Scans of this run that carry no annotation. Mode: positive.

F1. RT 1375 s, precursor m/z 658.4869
{119.081, 6%}|{121.103, 7%}|{135.112, 6%}|{149.135, 10%}|{163.144, 6%}|
{195.135, 8%}|{216.201, 7%}|{273.212, 8%}|{283.200, 19%}|{284.199, 10%}|
{285.215, 11%}|{287.233, 16%}|{301.215, 59%}|{302.228, 14%}|{303.232, 16%}|
{304.295, 7%}|{305.252, 42%}|{306.243, 7%}|{319.227, 79%}|{320.228, 26%}|
{321.236, 8%}|{335.214, 12%}|{335.274, 9%}|{337.237, 100%}|{338.243, 24%}|
{339.245, 6%}|{638.432, 8%}|{639.501, 7%}

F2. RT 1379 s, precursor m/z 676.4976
{119.088, 6%}|{149.134, 8%}|{173.142, 6%}|{243.173, 6%}|{251.212, 15%}|
{261.178, 15%}|{265.189, 6%}|{273.219, 6%}|{275.201, 9%}|{279.200, 8%}|
{279.252, 6%}|{281.208, 4%}|{289.209, 5%}|{291.243, 10%}|{293.211, 13%}|
{301.219, 24%}|{302.217, 7%}|{303.242, 9%}|{305.247, 16%}|{306.247, 5%}|
{317.198, 12%}|{319.225, 56%}|{320.229, 14%}|{335.216, 4%}|{337.236, 100%}|
{338.240, 18%}|{338.350, 6%}|{339.246, 4%}

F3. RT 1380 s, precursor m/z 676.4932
{109.102, 4%}|{143.107, 5%}|{159.116, 4%}|{217.164, 4%}|{235.157, 4%}|
{251.205, 21%}|{251.274, 4%}|{252.210, 4%}|{259.209, 4%}|{261.187, 13%}|
{262.188, 5%}|{273.216, 6%}|{275.198, 4%}|{277.221, 4%}|{279.200, 15%}|
{283.212, 4%}|{291.231, 14%}|{293.213, 12%}|{301.217, 28%}|{302.224, 7%}|
{305.250, 18%}|{317.213, 5%}|{319.227, 56%}|{320.235, 9%}|{335.220, 10%}|
{336.219, 5%}|{337.235, 100%}|{338.241, 29%}

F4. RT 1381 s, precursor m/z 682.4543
{359.220, 33%}|{377.229, 100%}|{479.230, 35%}|{634.406, 33%}

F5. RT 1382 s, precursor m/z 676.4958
{159.115, 5%}|{251.199, 18%}|{252.202, 3%}|{261.184, 10%}|{273.228, 5%}|
{275.200, 5%}|{279.198, 10%}|{283.203, 5%}|{291.231, 13%}|{292.234, 3%}|
{293.207, 5%}|{301.216, 25%}|{302.219, 8%}|{305.245, 11%}|{319.227, 51%}|
{320.228, 9%}|{337.237, 100%}|{338.238, 20%}

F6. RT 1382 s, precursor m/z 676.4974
{143.107, 4%}|{159.118, 4%}|{251.201, 20%}|{252.206, 3%}|{261.187, 9%}|
{262.184, 4%}|{273.228, 4%}|{275.202, 3%}|{279.196, 9%}|{283.208, 6%}|
{291.232, 10%}|{293.209, 7%}|{301.216, 27%}|{302.218, 5%}|{305.247, 11%}|
{319.227, 52%}|{320.231, 11%}|{337.237, 100%}|{338.240, 22%}

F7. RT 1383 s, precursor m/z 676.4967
{159.117, 4%}|{251.200, 19%}|{261.183, 12%}|{273.220, 5%}|{275.196, 4%}|
{279.193, 11%}|{283.203, 5%}|{291.231, 14%}|{293.210, 6%}|{301.217, 27%}|
{302.216, 6%}|{305.244, 13%}|{319.226, 55%}|{320.232, 11%}|{337.237, 100%}|
{338.238, 22%}|{339.241, 4%}

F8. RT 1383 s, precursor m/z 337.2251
{81.070, 59%}|{93.071, 26%}|{95.085, 78%}|{97.102, 100%}|{105.070, 36%}|
{107.086, 63%}|{109.102, 93%}|{119.086, 68%}|{121.101, 34%}|{125.097, 44%}|
{131.086, 30%}|{133.101, 52%}|{135.083, 23%}|{135.118, 26%}|{145.100, 39%}|
{149.097, 21%}|{151.111, 18%}|{157.100, 21%}|{159.116, 51%}|{160.120, 18%}|
{163.116, 23%}|{173.135, 20%}|{175.112, 19%}|{203.143, 23%}|{215.186, 31%}|
{233.189, 23%}|{235.168, 19%}|{261.185, 28%}

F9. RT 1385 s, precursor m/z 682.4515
{186.158, 15%}|{265.255, 18%}|{301.211, 17%}|{340.268, 16%}|{359.219, 28%}|
{377.224, 100%}|{378.239, 25%}|{504.007, 16%}|{649.454, 14%}

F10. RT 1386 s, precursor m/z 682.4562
{359.226, 22%}|{377.227, 100%}|{378.227, 41%}|{378.280, 22%}|{388.405, 14%}

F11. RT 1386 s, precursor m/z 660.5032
{95.088, 3%}|{159.115, 5%}|{213.168, 4%}|{233.190, 6%}|{251.195, 9%}|
{251.265, 7%}|{252.200, 4%}|{261.200, 8%}|{271.239, 4%}|{273.235, 4%}|
{274.208, 4%}|{279.201, 11%}|{280.200, 4%}|{291.233, 6%}|{293.216, 6%}|
{301.211, 26%}|{302.220, 7%}|{303.224, 9%}|{319.229, 44%}|{320.226, 14%}|
{321.240, 5%}|{323.242, 7%}|{323.336, 4%}|{335.225, 5%}|{337.235, 100%}|
{338.237, 20%}|{338.308, 5%}|{357.303, 4%}

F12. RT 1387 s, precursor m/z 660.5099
{135.123, 4%}|{159.116, 10%}|{233.187, 6%}|{251.197, 14%}|{252.198, 4%}|
{259.216, 4%}|{261.190, 11%}|{273.224, 8%}|{275.196, 4%}|{279.196, 8%}|
{283.207, 9%}|{287.236, 4%}|{291.237, 10%}|{293.210, 7%}|{299.192, 4%}|
{301.218, 28%}|{302.203, 5%}|{303.236, 5%}|{305.251, 6%}|{319.226, 54%}|
{320.240, 14%}|{321.233, 4%}|{321.268, 4%}|{335.217, 5%}|{337.236, 100%}|
{338.236, 19%}|{339.245, 4%}|{625.487, 4%}

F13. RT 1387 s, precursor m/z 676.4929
{143.103, 4%}|{159.122, 4%}|{251.200, 17%}|{252.205, 4%}|{261.184, 10%}|
{273.218, 4%}|{275.203, 4%}|{279.193, 9%}|{283.202, 4%}|{291.232, 10%}|
{293.210, 8%}|{301.215, 25%}|{302.218, 7%}|{305.248, 10%}|{319.226, 52%}|
{320.227, 12%}|{337.236, 100%}|{338.240, 22%}|{339.236, 4%}

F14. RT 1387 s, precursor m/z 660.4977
{97.098, 4%}|{133.097, 5%}|{143.107, 4%}|{159.123, 4%}|{163.141, 5%}|
{233.187, 5%}|{243.170, 4%}|{251.201, 10%}|{261.181, 10%}|{262.193, 5%}|
{271.243, 6%}|{273.216, 7%}|{275.209, 5%}|{279.192, 9%}|{283.203, 5%}|
{283.257, 4%}|{291.223, 7%}|{292.228, 4%}|{293.219, 5%}|{301.209, 23%}|
{302.220, 7%}|{303.230, 4%}|{319.226, 38%}|{320.222, 9%}|{321.239, 7%}|
{337.236, 100%}|{338.238, 31%}|{607.506, 4%}

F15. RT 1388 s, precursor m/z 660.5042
{109.103, 4%}|{143.107, 6%}|{147.113, 3%}|{195.146, 4%}|{219.188, 4%}|
{231.218, 3%}|{251.202, 13%}|{261.185, 12%}|{271.240, 5%}|{273.202, 5%}|
{273.239, 4%}|{274.230, 4%}|{277.216, 4%}|{279.195, 10%}|{291.234, 8%}|
{293.210, 8%}|{301.219, 28%}|{303.229, 8%}|{304.227, 4%}|{306.252, 3%}|
{319.228, 41%}|{320.231, 13%}|{321.243, 3%}|{337.237, 100%}|{338.243, 23%}|
{339.251, 4%}|{623.495, 3%}|{625.464, 3%}

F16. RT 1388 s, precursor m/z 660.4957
{143.107, 4%}|{251.199, 8%}|{261.184, 4%}|{265.227, 3%}|{274.219, 3%}|
{279.194, 10%}|{280.199, 4%}|{291.234, 7%}|{293.205, 4%}|{301.222, 17%}|
{303.227, 8%}|{319.227, 30%}|{320.231, 10%}|{320.281, 4%}|{321.238, 5%}|
{337.238, 100%}|{338.242, 20%}|{607.462, 4%}|{625.479, 4%}|{625.608, 3%}

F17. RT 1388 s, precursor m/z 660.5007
{109.099, 4%}|{125.096, 3%}|{159.115, 3%}|{189.161, 4%}|{201.157, 5%}|
{247.197, 3%}|{249.189, 3%}|{251.197, 17%}|{255.203, 4%}|{261.190, 14%}|
{271.233, 4%}|{273.218, 5%}|{275.198, 5%}|{279.191, 9%}|{287.238, 4%}|
{291.237, 7%}|{293.209, 3%}|{301.216, 18%}|{302.214, 7%}|{303.233, 8%}|
{307.246, 4%}|{319.225, 43%}|{320.235, 8%}|{337.237, 100%}|{338.241, 21%}|
{339.275, 4%}|{609.461, 4%}|{625.478, 4%}

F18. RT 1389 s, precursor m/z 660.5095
{99.055, 4%}|{135.118, 5%}|{189.159, 4%}|{251.200, 9%}|{261.184, 7%}|
{271.231, 4%}|{273.218, 5%}|{277.217, 4%}|{279.197, 12%}|{289.254, 4%}|
{291.233, 7%}|{293.231, 4%}|{294.213, 4%}|{301.218, 15%}|{302.246, 7%}|
{303.215, 7%}|{303.280, 4%}|{319.225, 36%}|{320.227, 8%}|{321.251, 6%}|
{333.208, 5%}|{337.237, 100%}|{337.372, 4%}|{338.237, 18%}|{338.287, 11%}|
{567.435, 4%}|{607.492, 6%}|{625.494, 6%}

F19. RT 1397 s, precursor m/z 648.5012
{95.084, 9%}|{109.100, 8%}|{159.118, 6%}|{203.175, 7%}|{205.199, 13%}|
{215.177, 10%}|{223.196, 6%}|{233.191, 10%}|{245.228, 6%}|{251.209, 13%}|
{261.179, 7%}|{265.209, 8%}|{273.221, 11%}|{275.201, 8%}|{287.227, 8%}|
{291.226, 14%}|{292.238, 7%}|{305.242, 7%}|{307.264, 6%}|{309.241, 100%}|
{310.246, 17%}|{311.248, 6%}|{319.218, 9%}|{319.274, 6%}|{321.213, 6%}|
{323.299, 6%}|{337.221, 10%}|{498.314, 6%}

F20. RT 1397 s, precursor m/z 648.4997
{81.070, 6%}|{95.090, 10%}|{109.103, 10%}|{123.119, 9%}|{133.107, 8%}|
{145.098, 9%}|{147.121, 6%}|{149.126, 9%}|{175.158, 7%}|{203.194, 6%}|
{205.198, 12%}|{206.195, 6%}|{215.185, 15%}|{216.187, 6%}|{228.197, 7%}|
{233.187, 12%}|{247.202, 14%}|{248.255, 6%}|{251.204, 20%}|{273.228, 12%}|
{291.235, 24%}|{305.240, 8%}|{306.241, 8%}|{309.242, 100%}|{310.244, 12%}|
{319.233, 8%}|{337.236, 12%}|{633.447, 7%}

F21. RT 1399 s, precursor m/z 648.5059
{109.102, 11%}|{123.117, 7%}|{135.121, 12%}|{149.135, 7%}|{153.127, 6%}|
{177.123, 7%}|{189.163, 7%}|{203.186, 7%}|{205.191, 18%}|{229.204, 7%}|
{233.188, 16%}|{245.237, 9%}|{251.202, 11%}|{265.213, 8%}|{273.219, 11%}|
{274.227, 6%}|{291.230, 28%}|{302.209, 7%}|{303.227, 6%}|{305.252, 13%}|
{307.231, 9%}|{309.240, 100%}|{310.247, 19%}|{319.226, 14%}|{321.203, 6%}|
{337.235, 29%}|{338.237, 6%}|{613.557, 7%}

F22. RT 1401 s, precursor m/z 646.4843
{85.062, 8%}|{95.089, 10%}|{109.101, 8%}|{113.094, 23%}|{121.101, 8%}|
{149.131, 9%}|{205.157, 10%}|{213.163, 19%}|{221.189, 25%}|{223.207, 8%}|
{249.181, 28%}|{251.204, 17%}|{261.222, 12%}|{263.205, 14%}|{271.206, 35%}|
{272.205, 11%}|{289.217, 36%}|{290.213, 15%}|{291.234, 32%}|{301.201, 14%}|
{303.228, 8%}|{305.249, 20%}|{307.226, 100%}|{308.234, 18%}|{309.241, 38%}|
{310.247, 9%}|{319.231, 29%}|{337.236, 27%}

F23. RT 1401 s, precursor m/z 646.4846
{113.096, 21%}|{135.122, 7%}|{149.136, 7%}|{213.160, 16%}|{215.176, 8%}|
{221.189, 24%}|{231.168, 12%}|{233.189, 8%}|{245.188, 11%}|{247.201, 8%}|
{249.184, 18%}|{251.203, 11%}|{261.218, 22%}|{263.212, 9%}|{271.202, 31%}|
{275.230, 11%}|{287.232, 11%}|{289.218, 51%}|{291.229, 13%}|{301.209, 12%}|
{303.257, 7%}|{305.246, 15%}|{306.241, 8%}|{307.225, 100%}|{308.233, 16%}|
{309.240, 30%}|{319.228, 21%}|{337.242, 30%}

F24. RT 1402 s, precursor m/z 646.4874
{109.097, 7%}|{113.096, 19%}|{149.128, 8%}|{203.181, 11%}|{205.158, 12%}|
{213.164, 11%}|{214.165, 7%}|{221.193, 15%}|{227.179, 9%}|{231.173, 11%}|
{245.189, 12%}|{249.186, 29%}|{251.199, 7%}|{253.188, 11%}|{261.215, 20%}|
{263.203, 9%}|{271.203, 29%}|{288.240, 7%}|{289.214, 44%}|{290.221, 9%}|
{301.218, 11%}|{305.254, 15%}|{307.228, 100%}|{308.231, 19%}|{309.241, 19%}|
{319.231, 15%}|{320.229, 7%}|{337.234, 14%}

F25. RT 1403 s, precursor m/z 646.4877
{95.087, 7%}|{113.096, 12%}|{145.102, 7%}|{159.117, 10%}|{203.172, 7%}|
{205.156, 7%}|{213.170, 11%}|{221.186, 14%}|{231.175, 11%}|{245.189, 10%}|
{247.206, 7%}|{249.184, 14%}|{250.187, 7%}|{253.191, 7%}|{261.224, 16%}|
{263.200, 16%}|{271.207, 32%}|{272.209, 7%}|{287.235, 7%}|{289.216, 44%}|
{291.229, 7%}|{301.219, 7%}|{305.241, 15%}|{306.248, 7%}|{307.227, 100%}|
{308.229, 19%}|{309.242, 15%}|{337.235, 10%}

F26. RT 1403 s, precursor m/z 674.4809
{96.092, 4%}|{143.109, 6%}|{217.155, 4%}|{244.187, 5%}|{251.198, 13%}|
{261.182, 10%}|{262.189, 4%}|{273.220, 5%}|{275.208, 5%}|{279.199, 7%}|
{283.206, 4%}|{291.234, 16%}|{292.244, 4%}|{293.227, 9%}|{299.200, 4%}|
{301.219, 25%}|{302.226, 6%}|{305.246, 6%}|{319.228, 49%}|{320.228, 13%}|
{337.236, 100%}|{338.237, 25%}|{477.279, 4%}|{482.358, 4%}

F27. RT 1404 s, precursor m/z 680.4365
{101.068, 83%}|{229.221, 100%}|{232.735, 86%}|{315.200, 83%}

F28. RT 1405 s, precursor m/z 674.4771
{109.097, 4%}|{135.118, 5%}|{173.131, 4%}|{195.127, 5%}|{215.210, 4%}|
{243.177, 4%}|{247.163, 4%}|{251.204, 16%}|{252.202, 4%}|{261.183, 12%}|
{275.224, 6%}|{279.208, 8%}|{283.204, 4%}|{291.228, 9%}|{291.287, 7%}|
{293.207, 9%}|{301.223, 17%}|{302.228, 10%}|{303.235, 6%}|{305.244, 6%}|
{310.200, 4%}|{319.227, 59%}|{320.228, 13%}|{337.237, 100%}|{338.245, 27%}

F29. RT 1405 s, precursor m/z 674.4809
{217.158, 5%}|{251.197, 23%}|{251.233, 10%}|{261.186, 11%}|{273.216, 7%}|
{275.197, 5%}|{279.201, 14%}|{283.196, 7%}|{291.231, 5%}|{293.206, 11%}|
{294.220, 4%}|{301.215, 27%}|{302.223, 11%}|{305.244, 5%}|{319.227, 56%}|
{320.232, 14%}|{335.208, 4%}|{337.238, 100%}|{338.237, 33%}|{338.330, 8%}|
{339.238, 8%}|{345.190, 4%}|{351.212, 5%}|{355.111, 4%}|{360.210, 5%}|
{557.430, 5%}|{638.510, 5%}

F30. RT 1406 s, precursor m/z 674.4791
{69.077, 4%}|{95.080, 5%}|{149.103, 5%}|{175.108, 6%}|{175.143, 5%}|
{216.135, 4%}|{251.203, 17%}|{261.190, 13%}|{261.240, 6%}|{273.228, 4%}|
{275.197, 5%}|{279.195, 8%}|{280.206, 5%}|{283.209, 4%}|{289.203, 5%}|
{291.237, 7%}|{293.217, 8%}|{301.216, 32%}|{303.242, 6%}|{319.223, 53%}|
{320.224, 11%}|{321.231, 7%}|{337.235, 100%}|{338.235, 23%}|{338.306, 4%}|
{421.265, 6%}|{468.165, 4%}

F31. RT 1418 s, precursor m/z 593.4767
{95.090, 25%}|{107.085, 20%}|{109.102, 26%}|{111.111, 17%}|{119.085, 19%}|
{121.103, 18%}|{123.115, 18%}|{145.102, 26%}|{147.118, 17%}|{149.134, 71%}|
{159.117, 74%}|{161.132, 36%}|{163.150, 100%}|{173.134, 34%}|{187.147, 99%}|
{189.162, 28%}|{269.222, 24%}|{271.241, 72%}|{272.242, 16%}|{273.256, 43%}|
{275.243, 18%}|{287.239, 30%}|{301.212, 20%}|{303.228, 62%}|{304.233, 17%}|
{305.243, 26%}|{575.484, 72%}|{576.483, 20%}

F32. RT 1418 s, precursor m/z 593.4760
{81.070, 22%}|{95.087, 31%}|{109.101, 24%}|{111.117, 16%}|{121.101, 16%}|
{123.117, 20%}|{135.118, 16%}|{149.133, 81%}|{159.117, 68%}|{161.135, 54%}|
{163.149, 100%}|{164.150, 16%}|{173.133, 38%}|{177.160, 16%}|{187.150, 84%}|
{188.149, 16%}|{189.164, 27%}|{269.227, 22%}|{271.242, 52%}|{273.258, 37%}|
{285.217, 21%}|{287.234, 28%}|{301.209, 15%}|{303.232, 56%}|{304.241, 18%}|
{305.239, 24%}|{575.482, 65%}|{576.482, 23%}

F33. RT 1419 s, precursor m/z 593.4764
{69.071, 22%}|{81.071, 21%}|{93.068, 19%}|{95.085, 40%}|{109.102, 45%}|
{111.117, 20%}|{119.085, 18%}|{121.099, 37%}|{135.116, 19%}|{149.133, 73%}|
{159.120, 63%}|{161.133, 39%}|{163.148, 100%}|{164.153, 20%}|{173.132, 65%}|
{187.149, 98%}|{257.227, 26%}|{269.225, 28%}|{271.242, 60%}|{272.248, 20%}|
{273.256, 39%}|{283.205, 25%}|{285.224, 33%}|{287.235, 24%}|{303.233, 74%}|
{305.249, 30%}|{575.478, 73%}|{576.485, 36%}

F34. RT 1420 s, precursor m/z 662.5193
{95.086, 4%}|{159.115, 9%}|{247.213, 6%}|{251.204, 20%}|{252.206, 6%}|
{253.186, 5%}|{261.184, 18%}|{262.192, 5%}|{273.212, 7%}|{277.217, 7%}|
{279.195, 9%}|{283.202, 6%}|{287.234, 5%}|{291.243, 9%}|{301.215, 35%}|
{302.217, 7%}|{303.242, 5%}|{305.237, 8%}|{317.234, 6%}|{319.228, 54%}|
{319.380, 4%}|{320.233, 14%}|{321.250, 10%}|{335.215, 13%}|{337.239, 100%}|
{338.242, 34%}|{357.242, 4%}|{609.511, 4%}

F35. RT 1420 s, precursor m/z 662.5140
{109.100, 3%}|{143.106, 3%}|{149.097, 4%}|{251.202, 11%}|{257.238, 4%}|
{261.186, 9%}|{262.189, 3%}|{273.184, 4%}|{275.231, 3%}|{279.198, 11%}|
{280.207, 3%}|{283.201, 4%}|{289.214, 4%}|{291.234, 15%}|{293.219, 9%}|
{294.236, 4%}|{301.214, 27%}|{302.220, 7%}|{319.224, 38%}|{320.227, 9%}|
{324.233, 4%}|{335.221, 5%}|{336.232, 4%}|{337.238, 100%}|{338.239, 20%}|
{357.189, 4%}

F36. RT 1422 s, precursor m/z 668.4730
{288.050, 90%}|{359.200, 71%}|{666.481, 100%}

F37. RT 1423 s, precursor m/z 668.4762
{201.181, 50%}|{359.213, 100%}|{554.240, 45%}|{607.553, 37%}|{649.457, 34%}|
{650.476, 52%}|{666.462, 48%}

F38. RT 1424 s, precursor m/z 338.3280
{69.069, 67%}|{71.086, 33%}|{81.070, 55%}|{83.086, 79%}|{85.103, 24%}|
{93.071, 29%}|{95.087, 84%}|{97.064, 29%}|{97.101, 100%}|{100.075, 40%}|
{107.086, 24%}|{109.101, 70%}|{111.082, 23%}|{111.117, 39%}|{114.092, 30%}|
{119.086, 28%}|{121.102, 41%}|{123.119, 26%}|{125.096, 31%}|{128.105, 25%}|
{135.119, 47%}|{139.113, 16%}|{143.099, 13%}|{145.102, 22%}|{149.130, 34%}|
{159.118, 18%}|{163.151, 17%}|{261.186, 17%}

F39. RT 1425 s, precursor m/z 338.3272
{67.057, 16%}|{69.071, 32%}|{71.086, 31%}|{81.070, 36%}|{83.086, 69%}|
{85.103, 21%}|{93.070, 21%}|{95.086, 42%}|{97.065, 18%}|{97.100, 100%}|
{100.078, 19%}|{107.086, 22%}|{109.102, 29%}|{111.079, 27%}|{111.116, 33%}|
{114.091, 26%}|{119.086, 14%}|{121.100, 35%}|{123.118, 11%}|{125.095, 23%}|
{128.106, 23%}|{133.102, 13%}|{135.113, 23%}|{139.111, 11%}|{145.104, 18%}|
{147.116, 11%}|{149.132, 15%}|{159.120, 19%}

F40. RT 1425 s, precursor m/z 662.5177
{143.101, 6%}|{217.155, 3%}|{233.188, 4%}|{251.199, 19%}|{261.184, 16%}|
{273.229, 5%}|{275.201, 4%}|{279.196, 13%}|{283.207, 4%}|{291.234, 14%}|
{293.213, 11%}|{294.211, 5%}|{301.219, 27%}|{302.222, 8%}|{317.214, 4%}|
{319.226, 49%}|{320.230, 11%}|{321.227, 4%}|{323.266, 4%}|{336.237, 3%}|
{337.237, 100%}|{338.237, 25%}

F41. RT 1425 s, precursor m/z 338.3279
{67.054, 13%}|{69.069, 60%}|{71.086, 33%}|{81.070, 40%}|{83.085, 78%}|
{85.102, 14%}|{93.073, 17%}|{95.085, 47%}|{97.070, 23%}|{97.100, 100%}|
{100.076, 34%}|{107.086, 19%}|{109.101, 41%}|{111.084, 19%}|{111.116, 25%}|
{114.092, 35%}|{119.085, 23%}|{121.102, 35%}|{123.116, 14%}|{125.094, 22%}|
{128.106, 25%}|{133.099, 16%}|{135.081, 13%}|{135.117, 27%}|{145.101, 16%}|
{149.133, 18%}|{159.116, 16%}|{173.132, 13%}

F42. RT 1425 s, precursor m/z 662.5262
{119.086, 4%}|{243.171, 3%}|{249.184, 5%}|{251.204, 16%}|{252.203, 3%}|
{261.183, 9%}|{262.185, 3%}|{265.208, 3%}|{273.219, 5%}|{275.219, 5%}|
{277.213, 3%}|{279.194, 9%}|{280.195, 6%}|{283.207, 4%}|{291.231, 18%}|
{292.252, 3%}|{293.209, 8%}|{301.213, 29%}|{302.216, 9%}|{303.228, 4%}|
{305.271, 4%}|{319.226, 60%}|{320.236, 11%}|{321.244, 4%}|{323.266, 7%}|
{335.213, 3%}|{337.237, 100%}|{338.240, 28%}

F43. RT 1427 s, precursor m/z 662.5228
{119.084, 4%}|{135.117, 4%}|{143.106, 4%}|{149.129, 5%}|{159.118, 4%}|
{163.107, 4%}|{163.147, 5%}|{237.225, 6%}|{251.197, 24%}|{252.215, 4%}|
{261.185, 21%}|{262.201, 4%}|{265.217, 8%}|{273.218, 4%}|{279.200, 12%}|
{283.199, 7%}|{291.235, 16%}|{293.209, 8%}|{301.219, 30%}|{302.221, 8%}|
{305.247, 13%}|{305.284, 7%}|{319.227, 70%}|{320.229, 13%}|{323.254, 26%}|
{324.264, 8%}|{337.235, 100%}|{338.243, 36%}

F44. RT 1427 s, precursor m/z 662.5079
{95.087, 6%}|{119.084, 6%}|{149.133, 7%}|{163.145, 6%}|{233.190, 5%}|
{235.202, 5%}|{237.217, 15%}|{247.202, 5%}|{251.196, 27%}|{261.183, 19%}|
{265.219, 8%}|{273.215, 5%}|{274.219, 5%}|{275.197, 5%}|{279.191, 15%}|
{283.219, 5%}|{291.237, 11%}|{293.214, 7%}|{301.214, 31%}|{302.217, 14%}|
{305.248, 21%}|{319.224, 57%}|{320.228, 14%}|{323.257, 37%}|{324.277, 7%}|
{335.220, 5%}|{337.237, 100%}|{338.237, 28%}

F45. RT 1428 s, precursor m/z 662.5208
{107.085, 4%}|{109.101, 5%}|{229.201, 4%}|{237.218, 13%}|{247.201, 5%}|
{251.200, 24%}|{261.181, 12%}|{265.216, 10%}|{277.255, 6%}|{278.264, 4%}|
{279.191, 22%}|{280.192, 4%}|{283.204, 8%}|{284.197, 4%}|{287.236, 7%}|
{291.230, 12%}|{292.231, 4%}|{293.211, 10%}|{301.217, 31%}|{301.287, 5%}|
{302.218, 6%}|{305.249, 20%}|{319.226, 51%}|{320.227, 7%}|{323.256, 58%}|
{324.256, 12%}|{337.236, 100%}|{338.241, 23%}

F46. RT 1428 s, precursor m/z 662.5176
{95.087, 5%}|{159.115, 4%}|{163.150, 4%}|{235.200, 5%}|{237.222, 13%}|
{238.217, 4%}|{243.173, 5%}|{247.207, 4%}|{251.203, 18%}|{261.187, 9%}|
{265.216, 15%}|{266.216, 7%}|{277.243, 10%}|{279.190, 8%}|{283.212, 7%}|
{287.232, 7%}|{291.240, 13%}|{293.210, 5%}|{301.215, 25%}|{303.225, 4%}|
{305.247, 16%}|{306.250, 5%}|{319.225, 52%}|{320.231, 15%}|{323.256, 67%}|
{324.259, 17%}|{337.237, 100%}|{338.237, 19%}

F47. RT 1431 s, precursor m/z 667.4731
{163.158, 21%}|{190.086, 20%}|{263.202, 25%}|{289.251, 23%}|{377.242, 21%}|
{665.469, 100%}

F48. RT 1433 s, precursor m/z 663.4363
{85.067, 7%}|{133.103, 5%}|{149.132, 8%}|{159.118, 7%}|{237.219, 12%}|
{247.205, 10%}|{249.186, 5%}|{251.198, 21%}|{261.190, 14%}|{265.216, 13%}|
{273.223, 7%}|{279.191, 19%}|{283.206, 7%}|{287.225, 7%}|{291.231, 12%}|
{291.269, 6%}|{293.245, 6%}|{301.217, 31%}|{302.226, 8%}|{305.245, 12%}|
{305.279, 12%}|{319.224, 47%}|{320.236, 13%}|{323.256, 51%}|{324.261, 8%}|
{337.236, 100%}|{338.239, 19%}|{339.234, 8%}

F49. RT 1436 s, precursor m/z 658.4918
{109.101, 6%}|{121.096, 7%}|{159.120, 5%}|{176.105, 5%}|{213.153, 5%}|
{233.186, 4%}|{251.199, 14%}|{257.183, 6%}|{261.185, 15%}|{262.182, 5%}|
{273.236, 9%}|{275.197, 5%}|{279.194, 13%}|{283.210, 7%}|{284.216, 5%}|
{291.227, 10%}|{293.205, 8%}|{301.220, 16%}|{302.219, 7%}|{303.227, 5%}|
{305.241, 8%}|{315.192, 5%}|{319.225, 57%}|{320.231, 15%}|{321.248, 7%}|
{335.224, 6%}|{337.237, 100%}|{338.243, 16%}

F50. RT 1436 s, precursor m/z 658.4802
{107.085, 6%}|{135.114, 6%}|{177.155, 5%}|{188.143, 7%}|{204.156, 5%}|
{209.150, 6%}|{235.167, 5%}|{243.171, 8%}|{251.201, 19%}|{261.184, 14%}|
{262.190, 10%}|{267.202, 5%}|{269.220, 5%}|{273.220, 9%}|{279.197, 6%}|
{287.230, 6%}|{291.231, 11%}|{293.214, 12%}|{301.216, 38%}|{302.214, 11%}|
{303.225, 8%}|{304.245, 8%}|{305.241, 11%}|{319.228, 82%}|{320.229, 19%}|
{321.236, 7%}|{337.237, 100%}|{338.239, 20%}

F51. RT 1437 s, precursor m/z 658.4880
{97.098, 6%}|{125.096, 5%}|{149.131, 5%}|{205.226, 4%}|{213.212, 4%}|
{251.207, 15%}|{261.188, 21%}|{269.228, 5%}|{273.219, 5%}|{275.196, 6%}|
{279.209, 8%}|{283.208, 6%}|{285.219, 9%}|{291.232, 15%}|{292.241, 8%}|
{293.213, 9%}|{301.212, 26%}|{302.218, 7%}|{303.235, 7%}|{305.250, 6%}|
{318.271, 5%}|{319.228, 54%}|{320.219, 8%}|{321.245, 5%}|{335.218, 6%}|
{337.237, 100%}|{338.235, 16%}|{339.243, 4%}

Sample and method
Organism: Eremophila margarethae
Mass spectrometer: micrOTOF-Q II
Preparation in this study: Leaf material extracted (weight normalised), 50% acetonitrile extract, LC-MS/MS on micrOTOF-Q II, used for feature-based molecular networking.
This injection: setting: eremean; material: leaf extract; phylogenetic clade: h10
Title: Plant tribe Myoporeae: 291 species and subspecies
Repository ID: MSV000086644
